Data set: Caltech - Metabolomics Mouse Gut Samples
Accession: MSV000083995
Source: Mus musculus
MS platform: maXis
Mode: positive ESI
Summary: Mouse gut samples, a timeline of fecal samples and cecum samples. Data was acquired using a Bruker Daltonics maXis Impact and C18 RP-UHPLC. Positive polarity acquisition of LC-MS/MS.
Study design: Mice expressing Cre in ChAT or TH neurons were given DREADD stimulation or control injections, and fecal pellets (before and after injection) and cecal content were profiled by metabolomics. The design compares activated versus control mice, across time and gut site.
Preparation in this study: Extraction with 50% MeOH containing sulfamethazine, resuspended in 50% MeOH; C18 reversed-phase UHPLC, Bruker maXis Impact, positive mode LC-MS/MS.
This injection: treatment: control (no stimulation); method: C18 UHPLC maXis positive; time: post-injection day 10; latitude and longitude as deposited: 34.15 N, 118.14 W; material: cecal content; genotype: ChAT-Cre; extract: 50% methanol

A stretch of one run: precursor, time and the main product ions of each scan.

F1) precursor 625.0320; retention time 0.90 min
strong (>30%): 622.0292
medium (5-30%): 540.0071 623.0314
weak (<5%): 393.9710 413.9760 415.9719 455.9887 475.9935 477.9894 558.0191

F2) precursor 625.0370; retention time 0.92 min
strong (>30%): 622.0288
medium (5-30%): 540.0062 623.0314
weak (<5%): 393.9702 415.9734 455.9892 475.9944 477.9900 541.0097 558.0166

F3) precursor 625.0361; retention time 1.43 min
strong (>30%): 622.0284
medium (5-30%): 540.0064 623.0314
weak (<5%): 393.9709 413.9773 455.9865 475.9933 477.9890 541.0078 558.0166

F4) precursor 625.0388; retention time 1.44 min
strong (>30%): 622.0286
medium (5-30%): 540.0066 623.0317
weak (<5%): 393.9702 415.9723 455.9867 475.9933 477.9888 541.0065 558.0162

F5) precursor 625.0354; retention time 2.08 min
strong (>30%): 622.0287
medium (5-30%): 540.0056 623.0315
weak (<5%): 393.9718 413.9777 455.9892 475.9929 477.9890 541.0086 558.0178

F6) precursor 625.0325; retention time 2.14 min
strong (>30%): 622.0291
medium (5-30%): 540.0065 623.0317
weak (<5%): 393.9704 413.9766 415.9722 455.9875 475.9949 477.9896 558.0167

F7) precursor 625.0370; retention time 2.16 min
strong (>30%): 622.0289
medium (5-30%): 540.0057 623.0308
weak (<5%): 393.9702 413.9764 415.9725 455.9883 475.9934 477.9905 558.0178

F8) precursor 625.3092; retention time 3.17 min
strong (>30%): 622.0286
medium (5-30%): 540.0065 623.0317
weak (<5%): 393.9705 413.9768 455.9871 475.9944 477.9916 541.0095 558.0148

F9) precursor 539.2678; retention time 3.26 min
strong (>30%): 539.2670
medium (5-30%): 481.2603
weak (<5%): 86.0969 130.0875 166.0958 173.0903 219.1159 354.1781 482.2680 522.2299

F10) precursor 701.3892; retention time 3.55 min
strong (>30%): 701.3937
medium (5-30%): 644.0045
weak (<5%): 86.0968 602.0317

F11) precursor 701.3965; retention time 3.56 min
strong (>30%): 701.3937
medium (5-30%): 644.0065
weak (<5%): 120.0774 156.0789 201.1319 229.1197

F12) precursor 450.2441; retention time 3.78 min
strong (>30%): 450.2436
medium (5-30%): 84.0809 89.0598 130.0848 163.1138 164.0748 367.1974 447.7293

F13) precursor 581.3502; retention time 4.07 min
strong (>30%): 578.4509 581.3516
medium (5-30%): 89.0572 133.0876 579.4538
weak (<5%): 341.1581 560.4460

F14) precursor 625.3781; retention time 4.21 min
strong (>30%): 622.0286
medium (5-30%): 477.9894 540.0065 623.0319
weak (<5%): 393.9695 415.9702 455.9868 475.9942 541.0097 558.0154

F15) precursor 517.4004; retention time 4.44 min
strong (>30%): 448.3419 517.3997
medium (5-30%): 84.0852 159.1198 337.2532 412.3276 430.3301 449.3477 462.2656 515.3312

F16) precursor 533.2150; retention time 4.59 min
strong (>30%): 142.9389
medium (5-30%): 413.2668 415.3209 417.2383 418.2424 533.2164
weak (<5%): 144.9323 160.9501 435.2556 447.2350

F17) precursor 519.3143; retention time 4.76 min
strong (>30%): 519.3158
medium (5-30%): 485.3732 503.3814
weak (<5%): 130.0849 147.1137 339.2696 481.3084 486.3770 516.3209 517.3213

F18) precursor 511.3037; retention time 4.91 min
strong (>30%): 511.3008
weak (<5%): 465.2583

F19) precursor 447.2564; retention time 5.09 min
strong (>30%): 389.2549 447.2552
medium (5-30%): 133.1027 159.1161 175.1480 185.1330 335.2370 390.2552 427.2426 428.2427

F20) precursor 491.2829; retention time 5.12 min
strong (>30%): 491.2836
medium (5-30%): 433.2801 463.2368
weak (<5%): 173.1320 175.1486 255.1679 429.2547 430.2435 434.2873 465.2510

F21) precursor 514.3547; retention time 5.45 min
strong (>30%): 431.2480 514.3535
medium (5-30%): 413.2337 429.2312 447.2414 449.2578 465.2535 466.2550 467.2680
weak (<5%): 495.2624

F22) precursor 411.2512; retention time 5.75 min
strong (>30%): 411.2505
weak (<5%): 119.0859

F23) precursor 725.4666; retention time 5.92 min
strong (>30%): 725.4655
weak (<5%): 725.2983 725.5899

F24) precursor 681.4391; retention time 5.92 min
strong (>30%): 681.4393
medium (5-30%): 678.3441

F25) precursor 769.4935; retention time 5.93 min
strong (>30%): 769.4925
weak (<5%): 769.3282 769.4041

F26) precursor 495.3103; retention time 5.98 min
strong (>30%): 495.3061
medium (5-30%): 493.2934
weak (<5%): 437.2574

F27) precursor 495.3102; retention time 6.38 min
strong (>30%): 495.3094
medium (5-30%): 493.2936
weak (<5%): 357.1484

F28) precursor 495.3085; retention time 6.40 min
strong (>30%): 495.3069
medium (5-30%): 109.1023 184.0712 493.2918

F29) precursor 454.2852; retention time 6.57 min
strong (>30%): 454.2834
medium (5-30%): 93.0707 119.0854 121.1004 133.1005 161.1313 199.1474 223.1475 366.2638 421.3077

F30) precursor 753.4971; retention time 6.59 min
strong (>30%): 753.4977
weak (<5%): 753.3461

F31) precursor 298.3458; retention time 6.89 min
strong (>30%): 298.3463
medium (5-30%): 158.1898 186.2205

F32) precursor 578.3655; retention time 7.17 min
strong (>30%): 578.3636

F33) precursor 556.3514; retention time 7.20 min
strong (>30%): 556.3502
medium (5-30%): 345.2449 375.2445

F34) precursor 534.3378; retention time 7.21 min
strong (>30%): 534.3368
medium (5-30%): 379.2114

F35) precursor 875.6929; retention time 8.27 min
strong (>30%): 449.3385 467.3492
medium (5-30%): 450.3402 468.3517 469.3499
weak (<5%): 451.3453

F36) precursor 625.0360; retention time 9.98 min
strong (>30%): 622.0289
medium (5-30%): 477.9902 540.0061 623.0308
weak (<5%): 393.9709 413.9780 455.9900 475.9957 541.0090 558.0166

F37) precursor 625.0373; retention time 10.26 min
strong (>30%): 622.0290
medium (5-30%): 540.0064 623.0325
weak (<5%): 393.9709 413.9761 455.9877 475.9948 477.9884 541.0089 558.0174

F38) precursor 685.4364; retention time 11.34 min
strong (>30%): 685.4380
weak (<5%): 519.2609

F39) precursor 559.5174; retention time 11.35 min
strong (>30%): 559.5168
weak (<5%): 557.4421

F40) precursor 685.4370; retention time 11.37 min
strong (>30%): 685.4367
weak (<5%): 559.5219

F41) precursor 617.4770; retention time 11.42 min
strong (>30%): 559.5181 560.5180
medium (5-30%): 311.9420 413.9776 475.9910 477.9946 540.0072 558.0164 561.5255
weak (<5%): 351.9676

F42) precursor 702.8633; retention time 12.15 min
strong (>30%): 226.9508
medium (5-30%): 90.9780 158.9638 294.9405 362.9249 430.9166
weak (<5%): 227.9582 228.9562
